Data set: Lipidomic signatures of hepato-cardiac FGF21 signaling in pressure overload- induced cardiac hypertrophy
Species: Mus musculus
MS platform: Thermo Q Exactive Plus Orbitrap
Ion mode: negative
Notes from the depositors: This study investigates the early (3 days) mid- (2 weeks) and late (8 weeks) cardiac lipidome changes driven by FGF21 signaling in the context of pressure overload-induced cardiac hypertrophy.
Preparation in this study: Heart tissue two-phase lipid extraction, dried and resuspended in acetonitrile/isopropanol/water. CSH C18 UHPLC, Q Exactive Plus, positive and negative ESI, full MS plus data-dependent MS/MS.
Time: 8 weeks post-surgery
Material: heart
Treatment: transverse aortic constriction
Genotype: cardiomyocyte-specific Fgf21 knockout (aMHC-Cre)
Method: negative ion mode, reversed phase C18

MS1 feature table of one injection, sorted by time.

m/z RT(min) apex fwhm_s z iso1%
205.8770 13.10 1.5e5 56 - -
204.8781 13.10 1.2e5 59 - -
230.9879 13.10 7.2e4 27 - -
758.5712 13.12 3.6e5 9 1 55
667.5639 13.12 2.6e5 4 1 37
178.8577 13.12 2.2e5 12 - -
868.6443 13.12 2.2e5 6 1 54
872.6842 13.12 2.1e5 4 - -
819.6609 13.12 1.9e5 4 1 45
878.5927 13.12 1.6e5 33 1 52
894.6608 13.12 1.3e5 6 - -
877.4879 13.12 8.4e4 4 - -
203.8774 13.12 7.6e4 58 - -
828.4867 13.12 7.6e4 5 - -
274.9959 13.12 6.3e4 12 - -
846.6681 13.13 2.5e5 3 - -
790.5403 13.13 1.2e5 14 - -
872.6398 13.13 1.1e5 10 1 54
481.3325 13.15 1.2e5 13 - -
960.6707 13.15 1.2e5 4 - -
796.5860 13.15 9.2e4 5 - -
401.0059 13.15 7.7e4 102 - -
545.0252 13.15 6.2e4 33 - -
615.0461 13.15 6.2e4 48 - -
1006.6049 13.17 3.5e5 6 1 52
1005.6059 13.17 2.6e5 6 - -
878.5005 13.17 2.4e5 5 - -
473.2827 13.17 2.4e5 11 1 34
934.6555 13.17 2.0e5 5 1 56
830.6078 13.17 1.6e5 6 - -
743.5945 13.17 1.6e5 5 - -
156.9797 13.17 1.4e5 28 - -
237.1240 13.17 8.4e4 12 - -
463.0224 13.17 8.3e4 19 - -
391.0024 13.17 8.2e4 10 - -
303.0073 13.17 7.0e4 22 - -
651.0481 13.17 6.9e4 6 - -
267.0064 13.17 6.8e4 201 - -
242.1759 13.17 6.8e4 11 - -
431.0158 13.17 6.5e4 10 - -
214.0979 13.17 6.5e4 58 - -
295.0011 13.17 6.4e4 11 - -
1044.8570 13.18 4.0e5 10 1 70
839.6193 13.18 3.6e5 10 1 58
925.6628 13.18 2.6e5 6 1 64
718.5748 13.18 1.5e5 11 - -
527.0348 13.18 1.1e5 16 - -
152.9956 13.18 8.3e4 71 - -
559.0210 13.18 7.8e4 7 - -
760.5843 13.18 7.7e4 8 - -
187.0965 13.18 7.1e4 16 - -
563.0329 13.18 7.1e4 10 - -
707.0530 13.18 6.9e4 16 - -
639.0288 13.18 6.5e4 13 - -
467.0337 13.18 6.1e4 21 - -
899.6469 13.20 3.2e5 5 1 39
1141.8437 13.20 3.1e5 10 1 95
979.5915 13.20 2.5e5 5 - -
709.6469 13.20 2.3e5 12 1 54
626.5480 13.20 2.1e5 9 1 48
598.5171 13.20 2.0e5 8 1 38
701.5841 13.20 1.7e5 10 - -
1007.8974 13.20 1.6e5 6 - -
870.6595 13.20 1.1e5 10 - -
815.5623 13.20 1.1e5 18 - -
152.8853 13.20 8.3e4 23 - -
723.5355 13.20 8.3e4 9 - -
289.0116 13.20 7.2e4 53 - -
385.0112 13.20 7.2e4 20 - -
319.0023 13.20 6.2e4 30 - -
429.0368 13.20 5.8e4 25 - -
980.5897 13.22 3.1e5 5 1 69
774.5451 13.22 9.4e4 21 - -
589.0319 13.22 9.0e4 17 - -
501.0362 13.22 8.8e4 49 - -
265.0106 13.22 8.8e4 47 - -
515.0147 13.22 8.4e4 20 - -
236.9952 13.22 8.3e4 26 - -
791.5435 13.22 7.7e4 27 - -
611.0341 13.22 7.1e4 47 - -
495.0285 13.22 6.3e4 49 - -
844.6436 13.24 1.6e5 7 1 59
863.6864 13.24 1.4e5 5 - -
583.0396 13.24 8.4e4 43 - -
477.0379 13.24 7.9e4 4 - -
269.0026 13.24 7.7e4 11 - -
539.0347 13.24 7.2e4 6 - -
353.0049 13.24 6.7e4 26 - -
591.0281 13.24 6.1e4 17 - -
730.5763 13.25 2.9e5 7 1 58
210.8478 13.25 1.5e5 19 - -
212.9973 13.25 9.7e4 31 - -
273.0168 13.25 9.6e4 33 - -
356.9990 13.25 7.6e4 4 - -
483.0089 13.25 7.5e4 13 - -
851.6134 13.25 7.3e4 5 - -
633.0374 13.25 7.2e4 17 - -
219.0044 13.25 6.9e4 145 - -
595.0224 13.25 6.8e4 20 - -
185.0023 13.25 6.6e4 17 - -
